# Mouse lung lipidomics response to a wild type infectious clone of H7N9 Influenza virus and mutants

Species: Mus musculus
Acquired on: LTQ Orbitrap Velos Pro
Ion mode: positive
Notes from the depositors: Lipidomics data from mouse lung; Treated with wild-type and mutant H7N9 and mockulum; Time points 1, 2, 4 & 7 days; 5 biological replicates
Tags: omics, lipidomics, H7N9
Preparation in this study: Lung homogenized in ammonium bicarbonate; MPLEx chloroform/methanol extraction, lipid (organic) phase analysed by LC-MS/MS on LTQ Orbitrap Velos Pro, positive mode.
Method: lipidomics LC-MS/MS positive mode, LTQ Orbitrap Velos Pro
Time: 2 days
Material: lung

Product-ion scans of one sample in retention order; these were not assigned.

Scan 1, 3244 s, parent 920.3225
369.225 : 59
370.299 : 64
404.113 : 55
412.097 : 34
426.266 : 41
540.280 : 41
564.262 : 45
594.345 : 35
623.364 : 40
638.151 : 31
641.394 : 31
653.002 : 47
661.498 : 45
667.110 : 32
668.426 : 32
677.612 : 47
728.566 : 30
735.818 : 69
736.781 : 41
737.702 : 61
756.478 : 29
762.708 : 34
782.742 : 91
784.847 : 31
809.956 : 58
837.512 : 100
860.531 : 56
862.221 : 43
863.843 : 33
864.713 : 50
876.019 : 51
877.253 : 41
888.628 : 99
901.760 : 31
902.986 : 77
903.933 : 65

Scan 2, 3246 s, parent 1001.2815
281.021 : 6
282.047 : 9
341.093 : 9
355.224 : 13
355.982 : 20
357.037 : 15
429.119 : 16
430.028 : 14
431.458 : 22
446.138 : 5
448.098 : 5
503.106 : 8
504.231 : 16
519.203 : 9
725.870 : 7
964.955 : 5
966.166 : 100

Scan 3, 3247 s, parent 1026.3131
267.012 : 5
280.965 : 39
324.947 : 5
340.990 : 29
355.054 : 55
371.051 : 43
429.048 : 100
430.095 : 5
445.066 : 33
503.087 : 72
519.071 : 6
962.618 : 5
963.341 : 32

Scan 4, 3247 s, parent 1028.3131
249.043 : 6
267.031 : 16
269.089 : 7
281.082 : 46
282.068 : 17
283.040 : 19
327.000 : 9
328.094 : 6
341.087 : 31
342.090 : 19
343.036 : 7
355.081 : 82
356.045 : 24
357.056 : 22
371.127 : 36
372.230 : 17
373.306 : 16
415.180 : 11
427.773 : 9
429.128 : 100
430.201 : 52
431.118 : 59
445.265 : 24
446.189 : 20
447.258 : 27
503.192 : 32
504.257 : 43
505.175 : 69
520.123 : 8
551.697 : 8
653.150 : 12
671.226 : 6
725.752 : 6
948.357 : 5
964.170 : 8
965.347 : 45

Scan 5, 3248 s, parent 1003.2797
281.039 : 6
283.067 : 5
341.129 : 4
355.192 : 4
356.140 : 6
357.165 : 21
358.131 : 7
359.157 : 6
371.377 : 5
374.214 : 7
374.989 : 4
429.031 : 6
430.209 : 18
431.010 : 6
432.056 : 14
433.088 : 11
447.193 : 10
450.272 : 4
503.186 : 5
504.116 : 9
505.212 : 16
506.070 : 11
508.142 : 5
968.150 : 100
968.827 : 6

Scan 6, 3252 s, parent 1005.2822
970.428 : 1
1005.289 : 100

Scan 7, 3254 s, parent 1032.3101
225.069 : 12
227.166 : 15
267.057 : 15
271.011 : 13
283.134 : 20
342.014 : 16
343.035 : 13
345.121 : 21
355.037 : 17
357.145 : 24
358.042 : 33
359.144 : 20
361.095 : 13
373.188 : 22
374.112 : 21
375.077 : 20
417.101 : 29
429.109 : 11
431.274 : 54
432.195 : 22
433.142 : 59
434.169 : 23
445.251 : 17
448.160 : 14
449.185 : 17
505.173 : 68
506.135 : 42
507.140 : 20
508.264 : 15
521.126 : 11
522.191 : 24
581.083 : 12
609.500 : 11
832.247 : 12
967.550 : 20
969.136 : 100

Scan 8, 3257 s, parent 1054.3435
251.001 : 10
267.071 : 12
269.007 : 15
281.047 : 56
299.011 : 11
307.097 : 31
339.100 : 27
355.137 : 100
371.096 : 16
414.215 : 19
418.261 : 22
429.139 : 54
437.264 : 13
445.180 : 14
491.019 : 27
503.238 : 37
548.936 : 28
561.322 : 21
572.690 : 19
625.190 : 32
651.199 : 23
787.125 : 14
798.804 : 6
878.701 : 10
882.708 : 47
889.126 : 19
949.685 : 37
952.153 : 45
955.652 : 25
967.051 : 31
995.211 : 68
1017.718 : 29
1022.749 : 17
1036.101 : 21
1036.969 : 99

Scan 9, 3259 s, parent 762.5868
184.054 : 100
185.014 : 28
186.019 : 11

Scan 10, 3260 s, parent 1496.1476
734.627 : 59
735.612 : 93
736.597 : 52
748.641 : 6
749.624 : 13
750.642 : 8
760.610 : 55
761.633 : 100
762.634 : 64
774.614 : 9
775.649 : 18
776.659 : 9
918.749 : 5
944.763 : 6
945.778 : 5
1437.206 : 11

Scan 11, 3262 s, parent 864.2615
266.969 : 7
281.061 : 13
341.123 : 7
355.080 : 100
371.111 : 21
429.095 : 24
445.109 : 23
503.120 : 28
519.126 : 6
577.173 : 11
593.286 : 5
782.609 : 6
814.166 : 7
815.192 : 72
829.291 : 29

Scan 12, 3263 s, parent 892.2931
266.943 : 11
281.076 : 14
341.035 : 14
355.075 : 100
371.131 : 14
429.149 : 27
445.189 : 22
503.108 : 29
577.087 : 13
590.375 : 5
815.198 : 46
829.315 : 16
873.817 : 5

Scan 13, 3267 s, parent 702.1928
207.008 : 6
237.041 : 100
238.023 : 32
239.011 : 39
311.056 : 12
312.051 : 6
313.040 : 7
357.057 : 5
685.007 : 5

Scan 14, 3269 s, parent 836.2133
184.011 : 100
184.991 : 10
207.095 : 5
223.073 : 5
266.954 : 21
268.073 : 8
268.936 : 8
281.012 : 20
282.115 : 9
283.116 : 7
341.018 : 26
342.011 : 12
342.988 : 20
355.053 : 47
356.045 : 25
357.097 : 36
371.093 : 59
372.081 : 44
373.088 : 48
429.189 : 47
430.134 : 28
431.082 : 54
445.154 : 53
446.163 : 35
447.099 : 59
448.091 : 5
449.168 : 5
503.278 : 5
505.190 : 6
519.262 : 6
520.193 : 7
521.128 : 15
651.601 : 37
776.590 : 19

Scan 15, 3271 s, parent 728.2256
363.241 : 21
364.245 : 100
365.270 : 76
366.243 : 13
389.274 : 6
390.331 : 8
391.303 : 6
586.636 : 20
587.561 : 39
629.580 : 8
630.611 : 4
668.477 : 4
669.515 : 25
709.602 : 33
710.555 : 12

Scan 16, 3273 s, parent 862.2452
184.050 : 59
185.173 : 6
207.051 : 6
223.120 : 9
225.036 : 4
267.084 : 30
281.179 : 12
341.040 : 44
342.085 : 6
355.060 : 51
371.075 : 84
415.203 : 5
429.197 : 76
445.210 : 100
447.036 : 14
475.112 : 4
503.145 : 10
519.233 : 19
548.283 : 4
623.378 : 6
655.390 : 7
697.134 : 4
760.613 : 5
775.634 : 5
801.681 : 6
802.678 : 11
803.674 : 6
843.723 : 7
844.729 : 6

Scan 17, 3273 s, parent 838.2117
184.015 : 92
185.114 : 15
266.953 : 15
268.028 : 14
268.974 : 22
281.086 : 18
283.092 : 20
341.036 : 19
342.037 : 17
342.978 : 40
344.086 : 14
355.115 : 36
356.150 : 28
357.068 : 60
358.054 : 22
359.132 : 17
371.204 : 39
372.174 : 47
373.084 : 81
374.105 : 36
375.092 : 22
429.156 : 29
430.167 : 33
431.105 : 63
432.072 : 35
433.103 : 47
445.224 : 27
446.224 : 38
447.105 : 100
448.194 : 47
449.153 : 51
521.140 : 16
523.273 : 13
652.753 : 19
653.676 : 38
756.677 : 13

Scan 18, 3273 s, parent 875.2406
184.122 : 15
222.108 : 9
292.106 : 100
479.440 : 17
504.261 : 8
505.411 : 17
506.353 : 19
507.375 : 8
524.503 : 15
564.561 : 9
578.634 : 9
590.384 : 8
592.399 : 14
618.419 : 20
637.310 : 9
640.249 : 11
666.319 : 9
668.195 : 19
670.632 : 8
688.660 : 11
689.757 : 30
690.878 : 11
691.560 : 13
692.598 : 12
707.318 : 9
756.523 : 9
812.853 : 8
813.929 : 11
814.614 : 72
815.664 : 94
816.571 : 17
818.816 : 8
838.905 : 10
840.712 : 12
856.732 : 53
857.648 : 31

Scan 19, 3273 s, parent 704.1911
184.072 : 27
237.078 : 100
238.079 : 44
239.075 : 88
240.076 : 18
241.071 : 9
313.093 : 4

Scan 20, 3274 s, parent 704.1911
184.012 : 19
207.051 : 8
208.988 : 4
237.025 : 83
238.033 : 59
239.006 : 100
239.994 : 26
241.010 : 18
311.106 : 9
312.028 : 9
313.062 : 15
314.153 : 4
315.120 : 4
357.148 : 8
387.141 : 4
389.158 : 7
686.850 : 10

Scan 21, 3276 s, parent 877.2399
184.153 : 21
203.180 : 11
300.048 : 60
339.333 : 12
355.197 : 7
365.960 : 11
416.327 : 35
423.347 : 11
439.487 : 14
473.361 : 16
478.529 : 25
487.514 : 25
504.483 : 100
505.431 : 40
545.579 : 7
547.471 : 17
560.250 : 28
561.405 : 21
579.610 : 24
607.442 : 15
621.335 : 23
636.439 : 11
638.254 : 36
702.941 : 13
712.195 : 27
735.709 : 19
757.701 : 14
771.910 : 11
800.289 : 47
801.865 : 9
811.023 : 10
814.016 : 11
816.949 : 27
817.725 : 38
842.452 : 9
859.909 : 61

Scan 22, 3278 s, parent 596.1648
149.044 : 43
167.055 : 9
221.083 : 51
225.042 : 6
239.094 : 26
266.998 : 15
268.977 : 6
281.050 : 31
285.009 : 100
299.061 : 41
326.964 : 4
344.975 : 16
355.069 : 72
400.983 : 26
415.035 : 6
418.994 : 14

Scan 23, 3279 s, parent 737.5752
184.072 : 100
185.076 : 34
186.077 : 27

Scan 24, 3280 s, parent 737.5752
183.971 : 100
185.004 : 43
185.987 : 33
186.991 : 5

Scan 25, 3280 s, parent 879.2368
281.015 : 26
282.100 : 23
297.024 : 27
342.104 : 28
354.991 : 41
356.124 : 30
371.124 : 17
429.205 : 37
430.130 : 17
478.371 : 75
482.495 : 17
489.390 : 19
503.926 : 20
504.571 : 54
520.194 : 22
562.471 : 37
583.983 : 19
623.267 : 38
640.317 : 24
644.651 : 19
672.122 : 23
678.992 : 24
700.464 : 30
712.337 : 16
724.645 : 18
734.598 : 28
755.617 : 19
786.209 : 31
797.932 : 37
802.246 : 39
819.535 : 24
832.654 : 21
834.592 : 26
835.640 : 22
860.777 : 52
861.672 : 100

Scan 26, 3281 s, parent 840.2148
184.072 : 100
185.076 : 28
186.077 : 14
262.049 : 6

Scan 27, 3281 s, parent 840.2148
184.072 : 55
268.987 : 21
282.996 : 20
343.025 : 36
344.010 : 35
345.062 : 29
355.076 : 19
356.086 : 19
357.038 : 65
358.146 : 47
359.045 : 53
371.211 : 21
372.094 : 34
373.083 : 97
374.066 : 67
375.146 : 72
376.118 : 19
430.098 : 25
431.086 : 55
432.060 : 66
433.097 : 74
434.162 : 24
435.159 : 20
446.130 : 25
447.099 : 74
448.108 : 82
449.110 : 100
450.120 : 40
451.129 : 33
523.208 : 23
654.599 : 81
655.606 : 60
757.658 : 55
781.560 : 28
782.626 : 29
822.682 : 21

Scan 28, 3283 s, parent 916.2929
469.350 : 5
565.146 : 6
619.340 : 4
631.363 : 7
637.202 : 6
731.760 : 5
733.685 : 6
751.262 : 7
811.050 : 6
818.949 : 5
821.127 : 12
832.944 : 14
833.746 : 100
834.731 : 50
851.621 : 11
856.650 : 15
857.549 : 8
858.659 : 7
872.026 : 5
897.688 : 20
898.716 : 21
899.754 : 4

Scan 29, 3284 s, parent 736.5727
184.072 : 100
185.076 : 25
186.077 : 10

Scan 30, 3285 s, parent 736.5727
184.021 : 100
185.009 : 29
186.019 : 13
